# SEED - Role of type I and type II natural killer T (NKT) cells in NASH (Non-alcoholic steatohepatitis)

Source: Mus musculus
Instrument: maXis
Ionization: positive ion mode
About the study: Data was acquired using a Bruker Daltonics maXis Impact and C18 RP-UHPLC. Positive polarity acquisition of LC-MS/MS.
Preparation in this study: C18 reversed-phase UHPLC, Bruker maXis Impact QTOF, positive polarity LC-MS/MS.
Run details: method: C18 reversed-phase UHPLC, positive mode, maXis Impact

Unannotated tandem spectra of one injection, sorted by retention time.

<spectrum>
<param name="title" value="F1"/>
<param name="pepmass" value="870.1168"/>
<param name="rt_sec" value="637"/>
<moz>81.0327 87.0457 99.0829 117.0922 145.0880 158.9673 175.1334 200.1270 203.1310 204.1323 216.9278 226.9558 229.1448 233.1809 258.1714 261.1762 319.2185 341.1969 359.2050 417.2524 457.2769 475.2954 591.3802 707.4644 785.5244 786.0270 866.0822 870.1198</moz>
<relInt>8.8 100.0 7.9 17.9 7.2 6.5 5.3 25.8 43.5 5.8 6.4 14.5 15.2 10.9 6.3 20.8 14.9 7.9 5.0 5.6 5.1 8.9 5.2 5.1 6.1 5.0 5.0 19.2</relInt>
</spectrum>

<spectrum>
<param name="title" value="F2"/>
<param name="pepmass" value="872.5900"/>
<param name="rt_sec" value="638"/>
<moz>81.0325 87.0456 99.0839 115.0784 117.0932 145.0902 157.1257 200.1261 203.1320 216.9220 226.9542 229.1466 233.1794 258.1657 261.1763 262.1779 319.2172 341.2039 359.2081 371.2482 399.2428 417.2523 475.2984 533.3296 765.5076 870.1144 870.6198 872.5914</moz>
<relInt>2.5 17.3 1.1 1.1 1.9 3.1 0.9 6.0 5.7 0.9 3.0 2.3 1.1 0.9 3.2 0.8 1.9 1.0 1.0 0.8 1.2 2.0 1.3 0.9 1.4 4.0 5.5 100.0</relInt>
</spectrum>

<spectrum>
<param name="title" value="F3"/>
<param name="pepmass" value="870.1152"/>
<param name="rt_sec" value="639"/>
<moz>87.0455 90.9789 99.0825 117.0931 145.0887 157.1246 158.9711 175.1353 200.1262 203.1319 204.1376 226.9560 229.1461 233.1796 255.1550 258.1685 261.1754 319.2213 341.1958 359.2070 399.2443 417.2534 457.2843 533.3309 707.4665 765.5195 823.5420 870.1169</moz>
<relInt>100.0 4.3 8.5 14.1 8.8 4.1 3.7 5.7 15.2 31.9 4.8 11.1 10.9 10.6 3.5 7.9 12.1 4.9 4.0 4.0 3.2 7.6 5.9 3.3 5.6 5.4 3.7 18.5</relInt>
</spectrum>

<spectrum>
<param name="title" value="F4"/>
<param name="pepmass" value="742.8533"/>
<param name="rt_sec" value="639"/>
<moz>81.0331 87.0464 117.0945 145.0894 157.1299 158.9686 175.1370 200.1264 203.1319 206.1460 216.9265 226.9574 233.1773 261.1735 287.1926 319.2212 359.2094 399.2392 417.2481 418.2583 533.3350 591.3813 597.4043 707.4638</moz>
<relInt>17.4 100.0 32.3 19.6 20.0 20.3 24.1 12.8 33.0 14.3 26.0 21.9 18.3 20.3 12.6 14.8 13.9 15.8 13.8 14.2 15.1 17.8 11.5 11.9</relInt>
</spectrum>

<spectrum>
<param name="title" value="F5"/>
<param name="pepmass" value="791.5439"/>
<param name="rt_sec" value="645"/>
<moz>90.9796 99.0803 157.1240 158.1325 158.9662 206.1433 216.9256 218.9270 226.9556 354.9066 744.8295 756.5154 789.5792 791.5444</moz>
<relInt>3.4 3.2 13.5 2.8 6.2 3.0 10.8 3.9 14.0 3.1 3.6 4.8 3.1 100.0</relInt>
</spectrum>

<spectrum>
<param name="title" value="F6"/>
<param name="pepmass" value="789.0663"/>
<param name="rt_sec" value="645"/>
<moz>99.0835 107.9713 115.0791 157.1255 158.9675 177.1212 206.1454 215.1679 216.9292 226.9577 235.1712 273.2087 420.8882 756.5212 785.5226 786.0314 786.5242 786.8901 787.0309 787.2250 787.5499</moz>
<relInt>25.5 7.7 14.9 38.0 9.9 8.6 9.2 11.8 12.8 21.7 7.1 8.1 12.5 7.2 100.0 92.8 50.2 9.6 28.3 10.9 12.5</relInt>
</spectrum>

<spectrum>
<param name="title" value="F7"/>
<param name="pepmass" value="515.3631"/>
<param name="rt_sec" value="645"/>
<moz>90.9782 107.9700 158.9666 184.8904 226.9564 469.3185 515.3626</moz>
<relInt>6.3 6.2 11.6 10.5 7.5 5.9 100.0</relInt>
</spectrum>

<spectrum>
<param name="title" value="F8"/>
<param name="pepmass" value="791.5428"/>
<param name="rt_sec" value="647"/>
<moz>87.0465 99.0806 133.0871 157.1263 158.9687 177.1207 206.1437 215.1674 216.9253 226.9549 235.1651 352.9027 371.2441 788.1747 789.0635 789.5377 789.5740 791.5450</moz>
<relInt>2.7 4.5 2.5 18.4 6.1 2.7 3.5 4.8 5.6 13.7 2.1 2.3 3.2 2.5 2.7 2.1 3.8 100.0</relInt>
</spectrum>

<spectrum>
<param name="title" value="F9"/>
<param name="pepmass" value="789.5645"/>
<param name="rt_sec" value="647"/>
<moz>81.0353 87.0460 99.0835 157.1267 206.1469 215.1706 216.9284 226.9552 233.1768 235.1624 353.2377 756.5057 757.0068 769.0435 785.5150 786.0250 786.5283 786.8587 787.0428 787.2311 787.5569 789.5640</moz>
<relInt>15.2 13.7 22.7 100.0 17.0 16.9 37.0 58.3 20.8 17.5 12.0 13.0 12.0 16.4 23.9 90.1 98.1 12.3 22.8 20.3 24.1 27.7</relInt>
</spectrum>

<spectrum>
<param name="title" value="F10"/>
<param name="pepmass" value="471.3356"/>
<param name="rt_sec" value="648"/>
<moz>80.9486 90.9783 471.3353</moz>
<relInt>6.7 9.5 100.0</relInt>
</spectrum>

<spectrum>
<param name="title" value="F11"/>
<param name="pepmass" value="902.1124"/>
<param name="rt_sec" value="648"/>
<moz>81.0313 87.0461 117.0915 145.0888 200.1251 203.1296 218.9256 226.9558 229.1455 261.1749 309.2863 362.9390 399.2410 591.3874 873.0949 879.5995 899.1442 899.2864 899.6286 900.1357 902.1143</moz>
<relInt>1.8 16.0 2.1 6.8 5.1 6.1 1.7 8.0 2.0 3.0 1.4 2.7 1.8 1.7 1.6 1.4 4.1 1.4 4.5 2.1 100.0</relInt>
</spectrum>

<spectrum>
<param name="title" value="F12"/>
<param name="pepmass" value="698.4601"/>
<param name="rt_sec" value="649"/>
<moz>87.0481 90.9799 158.9663 216.9249 226.9537 695.8068 696.4620 698.4616</moz>
<relInt>7.5 9.8 27.7 6.5 40.5 5.6 5.4 100.0</relInt>
</spectrum>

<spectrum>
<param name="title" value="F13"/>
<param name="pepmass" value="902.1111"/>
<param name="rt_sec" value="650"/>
<moz>81.0340 87.0458 117.0932 145.0884 157.1249 158.9681 200.1270 203.1299 226.9554 261.1728 309.2844 319.2206 341.1977 359.2110 362.9251 399.2444 417.2525 418.2556 430.9192 458.2909 533.3333 765.5101 823.5450 899.1454 899.2827 899.6307 900.1424 902.1139</moz>
<relInt>1.9 23.5 2.0 2.4 1.8 1.3 6.1 5.7 4.9 1.8 1.1 1.4 1.8 1.1 1.3 1.3 2.8 1.1 1.6 1.1 1.1 1.1 1.3 1.9 1.5 8.1 2.6 100.0</relInt>
</spectrum>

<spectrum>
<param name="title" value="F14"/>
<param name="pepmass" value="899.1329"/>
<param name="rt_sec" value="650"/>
<moz>81.0329 87.0460 88.0496 99.0819 115.0797 117.0921 145.0893 157.1263 175.1373 200.1250 203.1320 204.1357 226.9549 229.1475 233.1778 258.1697 261.1742 309.2846 319.2194 341.2015 417.2480 420.8940 533.3436 631.4161 649.4231 765.5246 896.6572 899.1383</moz>
<relInt>14.0 100.0 8.5 9.7 6.3 13.2 17.5 8.4 9.6 34.8 53.2 7.2 17.9 13.0 14.0 12.6 21.0 7.2 8.8 7.6 7.7 6.5 14.1 6.7 6.6 6.4 6.8 24.8</relInt>
</spectrum>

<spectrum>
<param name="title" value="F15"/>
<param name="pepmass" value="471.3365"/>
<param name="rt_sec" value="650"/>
<moz>471.3354</moz>
<relInt>100.0</relInt>
</spectrum>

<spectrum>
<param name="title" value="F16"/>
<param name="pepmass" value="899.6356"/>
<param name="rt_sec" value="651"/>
<moz>81.0326 87.0458 88.0500 117.0933 145.0876 158.9673 175.1328 200.1253 203.1319 226.9549 229.1477 233.1800 261.1725 319.2176 341.2005 352.9017 399.2477 417.2546 475.2955 591.3763 707.4746 823.5419 878.6192 879.1053 881.6019 897.6557 899.6342</moz>
<relInt>10.0 100.0 7.4 22.6 16.1 12.0 8.8 40.5 40.0 30.7 10.0 10.5 11.4 8.6 6.7 5.5 7.1 8.0 10.1 8.0 5.9 7.7 6.3 6.2 6.0 5.8 34.5</relInt>
</spectrum>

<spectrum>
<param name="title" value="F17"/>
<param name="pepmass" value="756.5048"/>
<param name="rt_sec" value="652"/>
<moz>87.0447 117.0947 158.9686 216.9266 226.9550 753.8367 754.1926 754.5182 756.5042</moz>
<relInt>22.5 5.8 9.2 29.7 26.0 5.7 9.8 6.7 100.0</relInt>
</spectrum>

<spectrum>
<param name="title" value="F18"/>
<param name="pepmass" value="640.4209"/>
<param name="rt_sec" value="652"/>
<moz>87.0452 90.9775 158.9656 200.9567 216.9251 218.9265 226.9561 283.2641 298.9767 311.2983 640.4173</moz>
<relInt>8.7 5.7 5.5 5.4 7.5 6.0 14.3 4.8 4.8 7.2 100.0</relInt>
</spectrum>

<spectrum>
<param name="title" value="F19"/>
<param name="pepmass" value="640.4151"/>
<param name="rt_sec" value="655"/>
<moz>87.0457 158.9627 200.9563 216.9291 226.9598 283.2668 617.4241 617.9263 638.3701 640.4158</moz>
<relInt>13.3 8.4 6.2 9.9 7.9 5.4 5.4 5.6 5.4 100.0</relInt>
</spectrum>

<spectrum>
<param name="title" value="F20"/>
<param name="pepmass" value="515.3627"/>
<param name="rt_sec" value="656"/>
<moz>90.9782 107.9673 158.9676 184.8909 226.9542 469.3232 513.3766 515.3622</moz>
<relInt>12.7 9.5 8.6 4.0 7.1 7.3 6.3 100.0</relInt>
</spectrum>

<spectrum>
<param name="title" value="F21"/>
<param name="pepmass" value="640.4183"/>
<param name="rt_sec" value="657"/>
<moz>87.0460 158.9690 283.2652 311.3020 617.4091 617.9011 637.4174 640.4166</moz>
<relInt>7.0 10.7 9.3 5.7 5.3 6.4 5.5 100.0</relInt>
</spectrum>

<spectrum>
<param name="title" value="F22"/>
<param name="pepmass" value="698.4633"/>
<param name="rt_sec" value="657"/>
<moz>87.0460 90.9771 157.1274 158.9654 203.1314 216.9254 218.9239 226.9548 675.4630 698.4600</moz>
<relInt>9.1 7.0 6.9 18.6 5.4 6.2 6.1 53.2 7.2 100.0</relInt>
</spectrum>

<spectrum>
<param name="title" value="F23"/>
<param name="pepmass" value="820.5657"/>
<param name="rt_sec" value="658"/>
<moz>99.0820 117.0945 157.1246 158.9665 177.1226 215.1660 216.9268 226.9559 763.8505 817.2226 817.5579 817.8798 820.5648</moz>
<relInt>6.2 3.3 10.3 4.7 3.8 3.1 3.4 12.0 5.0 3.0 3.6 3.4 100.0</relInt>
</spectrum>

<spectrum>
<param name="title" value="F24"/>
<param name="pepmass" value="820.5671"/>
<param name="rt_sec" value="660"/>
<moz>99.0821 117.0921 157.1272 158.9634 200.1229 206.1458 215.1669 216.9264 226.9538 352.9007 763.8400 764.1935 798.0643 817.5399 818.0792 818.2178 818.5535 820.5648</moz>
<relInt>2.9 2.6 12.5 3.0 3.5 3.9 3.3 2.9 11.4 2.4 3.5 3.0 2.7 3.4 2.3 3.9 3.3 100.0</relInt>
</spectrum>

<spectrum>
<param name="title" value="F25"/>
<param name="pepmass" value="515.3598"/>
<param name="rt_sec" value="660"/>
<moz>90.9778 158.9661 184.8918 216.9245 226.9562 242.9274 469.3167 513.3412 515.3613</moz>
<relInt>5.8 7.4 7.2 4.5 7.1 5.1 3.7 3.7 100.0</relInt>
</spectrum>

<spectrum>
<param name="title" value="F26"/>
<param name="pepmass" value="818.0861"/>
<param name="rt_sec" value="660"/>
<moz>87.0448 115.0742 157.1238 158.9668 215.1662 216.9240 226.9557 233.1804 273.2111 763.5081 763.8479 785.5262 814.5425 815.0498 815.5511 816.0513 816.5551 818.0795</moz>
<relInt>16.3 10.8 43.0 14.6 23.4 26.6 29.4 12.8 13.4 19.7 15.9 14.1 93.6 100.0 63.8 34.0 15.5 14.6</relInt>
</spectrum>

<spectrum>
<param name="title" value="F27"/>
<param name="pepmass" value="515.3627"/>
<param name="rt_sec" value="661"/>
<moz>90.9789 107.9698 158.9686 184.8910 469.3160 513.3740 515.3607</moz>
<relInt>7.2 7.9 8.2 6.7 4.4 5.3 100.0</relInt>
</spectrum>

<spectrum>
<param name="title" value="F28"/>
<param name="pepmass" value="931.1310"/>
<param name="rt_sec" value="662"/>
<moz>81.0330 87.0464 145.0886 158.9670 200.1247 203.1321 216.9263 226.9554 229.1489 258.1660 261.1707 283.2673 309.2824 341.2036 884.9264 928.1639 928.6561 929.1594 931.1354</moz>
<relInt>1.8 17.1 4.5 1.8 3.9 10.2 3.2 5.2 1.8 3.0 4.3 3.2 4.2 1.9 1.6 4.4 7.5 3.2 100.0</relInt>
</spectrum>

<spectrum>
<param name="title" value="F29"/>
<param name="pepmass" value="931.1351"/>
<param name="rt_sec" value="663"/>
<moz>87.0455 145.0883 200.1257 203.1309 216.9244 226.9556 229.1481 233.1820 255.1642 261.1778 262.1838 309.2866 319.2196 341.1973 417.2495 928.1553 928.6546 929.1542 931.1332</moz>
<relInt>17.2 3.7 3.4 9.0 3.0 6.2 3.2 2.1 1.7 2.6 1.5 5.9 2.7 1.5 1.6 3.2 4.6 6.3 100.0</relInt>
</spectrum>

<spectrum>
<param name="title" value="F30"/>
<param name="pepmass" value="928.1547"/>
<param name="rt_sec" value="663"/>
<moz>87.0457 99.0821 117.0941 145.0881 158.9690 175.1335 200.1233 203.1309 204.1354 216.9286 226.9535 229.1450 233.1778 258.1687 261.1748 309.2792 319.2166 362.9275 399.2259 417.2542 420.8890 422.8920 533.3395 843.5690 881.6088 925.6618 926.3239 928.1452</moz>
<relInt>100.0 5.5 12.9 11.8 7.7 5.5 12.3 40.9 6.7 5.6 25.6 10.7 11.9 6.2 9.5 21.1 12.3 5.4 5.2 8.8 8.0 7.7 5.7 4.7 8.4 6.0 6.5 18.9</relInt>
</spectrum>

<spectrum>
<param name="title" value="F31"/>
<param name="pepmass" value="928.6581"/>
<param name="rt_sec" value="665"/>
<moz>87.0463 88.0485 101.0982 145.0909 175.1343 200.1230 203.1315 216.9259 226.9549 229.1475 261.1724 265.2549 283.2719 287.1884 309.2841 319.2141 341.1989 417.2495 591.3802 707.4767 823.5388 824.5415 926.6533 928.6523</moz>
<relInt>100.0 7.8 7.6 11.2 9.2 18.7 26.7 15.1 16.7 17.1 12.2 7.7 15.1 11.8 16.9 11.7 11.4 11.3 7.2 8.7 11.2 8.8 9.8 35.1</relInt>
</spectrum>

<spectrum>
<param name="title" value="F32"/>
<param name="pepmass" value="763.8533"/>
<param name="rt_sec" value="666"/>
<moz>87.0463 88.0466 157.1284 158.9631 175.1375 200.1270 203.1309 216.9266 226.9557 229.1447 319.2075 352.9054 354.8995 362.9334 452.2893 481.3079 481.8087 727.9707 733.5031 744.4985 748.1825 748.5154 763.8518</moz>
<relInt>16.4 5.2 4.3 5.8 3.3 8.5 12.6 11.5 36.7 4.0 5.7 4.3 4.3 3.7 3.5 3.4 3.5 3.3 3.9 6.3 4.0 3.6 100.0</relInt>
</spectrum>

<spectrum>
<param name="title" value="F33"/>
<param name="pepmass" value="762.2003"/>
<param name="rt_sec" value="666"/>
<moz>81.0332 87.0455 88.0477 117.0915 158.9668 200.1252 203.1285 216.9257 218.9265 226.9566 233.1784 261.1718 294.9399 417.2539 420.8915 475.2872 533.3339 704.4629 727.4879 748.1808 748.5125 748.8535</moz>
<relInt>20.2 86.1 11.7 10.4 27.6 34.2 24.8 48.9 21.7 100.0 17.5 12.8 11.9 13.9 15.9 13.6 13.1 10.5 17.8 13.6 23.0 11.9</relInt>
</spectrum>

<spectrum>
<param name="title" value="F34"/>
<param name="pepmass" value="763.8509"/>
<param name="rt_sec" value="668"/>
<moz>87.0462 117.0958 145.0883 158.9668 175.1367 200.1253 203.1319 216.9267 226.9551 229.1483 258.1695 261.1745 294.9472 319.2184 352.8997 362.9321 399.2385 420.8863 457.2856 475.2928 510.3456 707.4595 727.4807 727.9734 744.1752 744.4971 748.8453 763.8531</moz>
<relInt>16.9 3.1 2.6 8.4 3.0 8.3 7.2 6.4 20.7 3.8 3.3 3.5 2.9 3.0 7.4 3.6 3.2 3.8 2.9 3.2 2.8 3.2 3.6 4.0 5.0 4.3 3.5 100.0</relInt>
</spectrum>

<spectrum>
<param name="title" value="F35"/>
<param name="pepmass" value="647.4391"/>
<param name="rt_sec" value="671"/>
<moz>90.9780 117.0944 157.1301 158.9681 175.1368 216.9257 226.9525 291.2216 611.3860 632.4282 645.5001 647.4333</moz>
<relInt>9.4 7.1 4.3 12.0 7.7 7.8 10.6 4.6 4.5 5.4 8.2 100.0</relInt>
</spectrum>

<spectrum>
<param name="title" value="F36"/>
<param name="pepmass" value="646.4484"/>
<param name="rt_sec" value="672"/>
<moz>87.0440 90.9785 158.9669 216.9267 218.9201 226.9541 632.1021 632.7504 643.4456</moz>
<relInt>79.4 54.9 88.0 39.9 33.1 100.0 63.5 42.9 38.6</relInt>
</spectrum>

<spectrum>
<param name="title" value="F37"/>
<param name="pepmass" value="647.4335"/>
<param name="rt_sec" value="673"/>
<moz>87.0460 90.9779 158.9661 216.9237 218.9239 226.9564 475.2915 568.3829 632.1008 645.4174 645.4952 647.4377</moz>
<relInt>8.6 3.8 9.5 9.1 3.1 15.7 4.5 3.4 8.4 5.7 4.3 100.0</relInt>
</spectrum>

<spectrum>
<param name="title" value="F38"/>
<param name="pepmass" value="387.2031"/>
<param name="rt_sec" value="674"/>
<moz>184.8935 283.1578 341.1991 342.2083 385.1948 385.2582 385.2998 387.2047</moz>
<relInt>12.3 8.1 19.0 6.0 5.2 24.7 8.9 100.0</relInt>
</spectrum>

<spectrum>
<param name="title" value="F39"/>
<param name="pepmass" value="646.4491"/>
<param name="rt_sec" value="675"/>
<moz>87.0443 90.9795 158.9677 200.1251 216.9250 226.9555 229.1497 417.2503 611.3949 632.4354</moz>
<relInt>100.0 26.8 41.1 30.0 46.1 51.5 25.2 20.4 30.5 28.4</relInt>
</spectrum>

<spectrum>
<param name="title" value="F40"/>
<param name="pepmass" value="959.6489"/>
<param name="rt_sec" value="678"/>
<moz>87.0463 88.0499 135.1195 145.0857 200.1245 203.1288 226.9536 283.2695 309.2831 310.2817 319.2159 362.9319 955.6605 956.0069 956.3316 956.6719 956.9991 957.1770 957.6645 959.6519</moz>
<relInt>20.7 2.7 3.9 3.5 5.3 9.7 9.4 16.7 54.0 16.2 3.2 2.9 6.1 6.6 12.3 7.9 6.3 9.6 9.2 100.0</relInt>
</spectrum>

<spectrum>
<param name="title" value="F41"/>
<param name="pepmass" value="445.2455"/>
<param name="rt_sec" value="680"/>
<moz>90.9791 107.9690 158.9656 341.2007 399.2408 400.2361 443.3043 443.3381 445.2443</moz>
<relInt>14.4 8.7 7.8 6.2 20.3 5.1 5.9 19.4 100.0</relInt>
</spectrum>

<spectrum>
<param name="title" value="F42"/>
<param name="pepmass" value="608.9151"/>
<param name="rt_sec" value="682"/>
<moz>158.9675 200.9564 218.9200 226.9517 588.3869 605.4198 606.3879</moz>
<relInt>43.3 100.0 37.2 47.9 27.3 35.8 40.8</relInt>
</spectrum>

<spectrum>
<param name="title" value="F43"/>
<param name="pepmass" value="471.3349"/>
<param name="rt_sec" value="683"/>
<moz>471.3330</moz>
<relInt>100.0</relInt>
</spectrum>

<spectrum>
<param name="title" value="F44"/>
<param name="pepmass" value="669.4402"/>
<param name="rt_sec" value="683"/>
<moz>87.0459 90.9777 158.9655 216.9266 226.9555 294.9431 311.2973 352.8372 666.7726 667.1141 667.4562 667.7891 669.4364</moz>
<relInt>14.6 19.9 48.2 5.3 81.1 7.6 6.5 5.3 41.8 59.8 42.8 22.5 100.0</relInt>
</spectrum>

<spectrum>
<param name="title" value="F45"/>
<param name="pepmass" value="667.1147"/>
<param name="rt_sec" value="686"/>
<moz>87.0460 90.9797 158.9660 200.1270 226.9546 227.9556 362.9315 622.0291 646.4316 651.4463 651.7800 667.1125</moz>
<relInt>13.7 7.2 31.4 5.4 65.3 4.3 3.9 3.6 3.8 4.0 5.6 100.0</relInt>
</spectrum>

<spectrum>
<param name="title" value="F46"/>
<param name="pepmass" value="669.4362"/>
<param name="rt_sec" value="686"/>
<moz>87.0452 90.9786 117.0914 158.9666 200.9566 216.9243 226.9551 311.2958 647.7676 651.4423 651.7780 652.1057 666.7781 667.1129 667.3400 667.4528 667.7899 669.4360</moz>
<relInt>10.3 4.5 3.1 29.4 3.8 4.2 46.1 4.3 3.5 4.5 7.6 3.8 60.7 100.0 4.9 71.6 49.8 57.9</relInt>
</spectrum>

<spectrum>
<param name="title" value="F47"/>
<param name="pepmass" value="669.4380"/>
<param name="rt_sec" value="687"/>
<moz>87.0454 90.9780 158.9668 226.9541 352.8466 646.4310 651.4400 651.7734 652.1066 666.4193 666.7772 667.0142 667.1134 667.2614 667.4495 667.6367 667.7896 669.4375</moz>
<relInt>6.5 5.8 14.6 38.9 2.3 2.3 2.3 4.4 3.0 2.1 77.0 2.3 100.0 2.4 58.1 2.3 48.0 35.9</relInt>
</spectrum>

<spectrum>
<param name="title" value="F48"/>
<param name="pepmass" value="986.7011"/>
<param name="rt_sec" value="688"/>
<moz>87.0466 121.1059 145.0893 158.9624 200.1241 203.1283 226.9546 247.2459 265.2555 283.2676 309.2820 310.2847 362.9329 745.5153 789.5355 833.5731 964.3444 964.6710 965.0114 984.6633 984.7027 985.0153</moz>
<relInt>13.7 3.1 3.8 3.3 3.1 6.2 7.3 5.3 11.1 7.3 100.0 27.4 3.1 4.5 3.0 5.8 4.6 10.5 9.0 3.3 4.8 5.3</relInt>
</spectrum>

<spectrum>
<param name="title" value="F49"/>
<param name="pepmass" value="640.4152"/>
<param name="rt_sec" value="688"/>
<moz>87.0453 158.9664 200.9553 226.9541 283.2638 638.0977 638.4575 640.4145</moz>
<relInt>10.0 7.2 5.6 6.0 5.3 4.8 6.6 100.0</relInt>
</spectrum>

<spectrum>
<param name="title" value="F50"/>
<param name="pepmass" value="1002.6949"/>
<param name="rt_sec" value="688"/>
<moz>121.1069 158.9704 226.9534 265.2583 266.2607 283.2697 309.2827 310.2858 311.2930 362.9278 430.9155 950.0055 950.3425 979.0095 979.3474 979.6823 980.0261 1000.6906 1001.0288 1002.6929</moz>
<relInt>4.0 5.0 13.6 6.8 4.5 5.8 100.0 32.3 5.3 6.2 4.5 4.7 8.7 7.5 17.7 11.2 10.9 7.5 5.6 57.1</relInt>
</spectrum>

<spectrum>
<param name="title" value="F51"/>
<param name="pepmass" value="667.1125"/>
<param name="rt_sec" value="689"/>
<moz>87.0443 90.9783 158.9661 200.1222 203.1304 226.9550 261.1782 341.1923 475.2855 487.3192 533.3336 568.3747 568.8720 646.4323 649.4185 651.4396 651.7750 667.1129</moz>
<relInt>8.0 3.3 21.4 3.4 6.2 26.3 2.3 2.6 2.5 3.1 2.4 2.3 2.4 2.1 2.2 2.8 3.2 100.0</relInt>
</spectrum>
